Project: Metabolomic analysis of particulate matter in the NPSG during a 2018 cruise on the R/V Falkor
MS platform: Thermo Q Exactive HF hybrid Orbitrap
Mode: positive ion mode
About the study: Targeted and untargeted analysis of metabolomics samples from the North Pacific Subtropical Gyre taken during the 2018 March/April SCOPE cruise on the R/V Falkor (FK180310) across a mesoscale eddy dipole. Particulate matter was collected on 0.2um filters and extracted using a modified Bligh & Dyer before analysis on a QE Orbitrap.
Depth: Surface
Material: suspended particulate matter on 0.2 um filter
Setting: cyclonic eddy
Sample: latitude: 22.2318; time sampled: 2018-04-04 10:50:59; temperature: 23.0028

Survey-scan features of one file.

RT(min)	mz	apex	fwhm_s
5.11	140.107	4.4e4	5
5.13	219.170	7.2e4	14
5.13	319.195	4.8e4	5
5.14	345.190	5.0e4	9
5.16	429.005	1.4e5	22
5.16	431.003	6.2e4	13
5.16	75.905	5.8e4	7
5.16	243.159	5.6e4	49
5.16	381.189	5.5e4	32
5.16	76.248	5.5e4	7
5.16	401.216	5.3e4	7
5.17	427.231	5.3e4	13
5.17	287.089	5.0e4	19
5.17	363.220	4.7e4	14
5.20	490.058	1.1e5	13
5.20	463.047	8.6e4	15
5.20	197.123	6.7e4	14
5.20	113.071	5.6e4	8
5.20	198.113	5.6e4	5
5.22	77.073	2.4e5	18
5.22	384.109	2.4e5	21
5.22	287.148	1.0e5	419
5.22	415.194	7.5e4	18
5.22	279.159	6.5e4	18
5.22	309.131	6.0e4	44
5.22	466.265	5.6e4	17
5.22	359.206	5.1e4	12
5.23	432.259	7.3e4	54
5.23	438.270	7.1e4	233
5.23	258.170	5.8e4	62
5.23	222.149	5.8e4	37
5.23	313.143	5.4e4	16
5.23	89.108	5.1e4	30
5.25	402.249	6.1e4	14
5.25	71.050	4.8e4	8
5.26	367.173	5.6e4	46
5.28	422.275	5.8e4	37
5.29	117.103	5.9e4	10
5.29	240.142	5.6e4	9
5.29	163.116	5.6e4	13
5.29	323.147	5.5e4	32
5.29	167.154	4.8e4	6
5.31	299.244	1.5e5	33
5.31	173.081	6.5e4	26
5.31	189.124	6.4e4	16
5.31	259.154	5.8e4	36
5.31	343.211	5.6e4	14
5.31	414.989	5.1e4	14
5.32	153.102	5.2e4	5
5.32	83.086	4.6e4	15
5.34	113.054	7.7e4	13
5.37	140.107	4.5e4	5
5.38	184.064	2.7e5	14
5.38	233.089	9.0e4	10
5.38	114.055	8.1e4	62
5.38	331.175	7.1e4	353
5.38	289.165	6.6e4	260
5.38	381.230	6.3e4	26
5.38	184.097	6.1e4	14
5.38	235.133	5.8e4	16
5.40	127.073	2.2e5	17
5.40	116.052	1.4e5	15
5.40	134.033	1.2e5	13
5.40	320.171	1.2e5	411
5.40	167.143	7.8e4	419
5.40	137.027	7.1e4	19
5.40	260.186	6.3e4	86
5.40	265.143	6.3e4	9
5.40	157.170	5.9e4	33
5.41	124.084	2.3e5	489
5.41	154.123	8.0e4	471
5.41	153.127	7.7e4	373
5.41	373.094	6.5e4	73
5.41	101.080	6.3e4	32
5.41	318.228	6.0e4	67
5.41	232.191	5.6e4	51
5.41	147.984	5.4e4	31
5.41	214.108	4.9e4	8
5.41	363.220	4.9e4	10
5.43	139.112	2.7e5	497
5.43	285.170	1.5e5	344
5.43	183.138	8.7e4	417
5.43	155.004	6.0e4	9
5.43	261.121	4.8e4	14
5.43	110.069	4.5e4	12
5.44	213.149	1.5e5	356
5.44	336.326	6.7e4	213
5.44	130.050	6.6e4	32
5.44	388.233	6.3e4	8
5.44	137.107	5.4e4	22
5.44	198.113	5.3e4	10
5.44	353.195	5.2e4	12
5.44	221.154	5.2e4	19
5.44	230.175	5.2e4	5
5.44	313.144	5.1e4	17
5.46	195.102	1.5e5	430
5.46	206.121	6.8e4	6
5.46	182.118	6.5e4	18
5.46	448.254	6.5e4	128
5.46	446.846	5.6e4	8
